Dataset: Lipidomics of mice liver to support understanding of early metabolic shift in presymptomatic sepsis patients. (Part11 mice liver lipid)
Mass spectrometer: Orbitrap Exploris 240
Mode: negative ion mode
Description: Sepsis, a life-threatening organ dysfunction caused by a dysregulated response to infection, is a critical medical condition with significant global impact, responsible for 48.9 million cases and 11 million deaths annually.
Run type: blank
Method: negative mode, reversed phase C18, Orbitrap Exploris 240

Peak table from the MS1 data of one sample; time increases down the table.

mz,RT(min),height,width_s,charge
247.890,19.40,3.1e4,12,-
229.921,19.41,3.0e4,47,-
631.823,19.41,2.5e4,7,-
934.781,19.42,5.6e4,21,-
369.127,19.42,3.4e4,28,-
300.884,19.42,3.3e4,10,-
261.938,19.42,3.0e4,9,-
773.808,19.42,2.7e4,5,-
274.982,19.43,4.7e4,56,-
764.770,19.43,4.5e4,32,-
996.822,19.43,3.2e4,11,-
857.779,19.43,3.2e4,47,-
205.840,19.43,2.9e4,12,-
386.860,19.44,2.4e4,5,-
624.861,19.45,4.0e4,15,-
495.849,19.45,3.3e4,12,-
316.909,19.45,3.1e4,8,-
779.762,19.45,3.0e4,5,-
928.835,19.46,3.0e4,4,-
832.758,19.46,2.9e4,15,-
328.903,19.46,2.9e4,3,-
383.865,19.48,4.1e4,32,-
597.134,19.48,3.6e4,9,-
468.915,19.48,2.7e4,3,-
611.861,19.49,3.7e4,22,-
844.799,19.49,3.4e4,9,-
417.899,19.49,3.4e4,6,-
679.851,19.49,3.3e4,5,-
356.846,19.49,3.3e4,22,-
355.158,19.49,3.2e4,4,-
512.926,19.50,4.3e4,25,-
227.494,19.50,4.1e4,16,-
680.838,19.50,3.1e4,10,-
992.741,19.50,3.1e4,10,-
358.860,19.50,3.0e4,10,-
910.775,19.50,2.6e4,16,-
574.786,19.50,2.5e4,7,-
506.861,19.51,4.1e4,8,-
803.829,19.51,3.1e4,9,-
554.890,19.52,4.5e4,82,-
734.829,19.52,4.5e4,7,-
515.131,19.52,3.9e4,13,-
612.849,19.52,3.3e4,5,-
307.922,19.52,3.3e4,17,-
397.913,19.52,2.5e4,7,-
295.954,19.52,2.5e4,11,-
510.843,19.53,3.5e4,7,-
449.855,19.54,4.9e4,93,-
250.965,19.54,3.7e4,15,-
1002.769,19.54,3.1e4,3,-
847.749,19.54,2.8e4,5,-
205.988,19.54,2.6e4,4,-
597.134,19.55,3.5e4,23,-
475.857,19.55,3.4e4,13,-
870.804,19.55,3.0e4,8,-
766.784,19.55,2.7e4,6,-
239.067,19.55,2.6e4,47,-
655.815,19.56,5.0e4,22,-
724.800,19.56,4.6e4,10,-
209.080,19.56,3.8e4,100,-
620.844,19.56,3.5e4,5,-
593.123,19.56,3.4e4,9,-
242.898,19.57,4.5e4,7,-
355.158,19.57,3.7e4,9,-
454.927,19.57,3.7e4,8,-
583.889,19.57,3.2e4,5,-
830.760,19.58,4.3e4,22,-
583.118,19.58,3.5e4,6,-
778.748,19.58,2.5e4,4,-
925.764,19.60,4.3e4,8,-
735.844,19.60,3.9e4,13,-
622.878,19.60,3.7e4,18,-
344.135,19.60,3.7e4,17,-
924.752,19.60,2.9e4,9,-
631.823,19.60,2.7e4,5,-
723.804,19.61,3.7e4,14,-
588.866,19.61,3.5e4,7,-
298.156,19.61,2.8e4,4,-
342.969,19.62,5.4e4,119,-
460.864,19.62,5.3e4,16,-
705.819,19.62,3.7e4,11,-
637.832,19.62,3.1e4,8,-
574.848,19.62,2.9e4,7,-
417.899,19.63,3.0e4,5,-
407.187,19.64,5.2e4,40,-
780.745,19.64,4.5e4,5,-
647.859,19.64,4.1e4,27,-
200.940,19.64,3.2e4,12,-
612.847,19.64,2.7e4,4,-
773.805,19.64,2.6e4,6,-
293.178,19.65,5.5e4,9,-
216.937,19.65,4.1e4,24,-
470.916,19.65,2.6e4,6,-
447.143,19.66,5.4e4,114,-
407.899,19.66,3.5e4,7,-
569.845,19.66,2.8e4,5,-
263.889,19.67,4.7e4,41,-
422.836,19.67,3.5e4,19,-
533.845,19.67,2.7e4,9,-
935.795,19.68,4.1e4,26,-
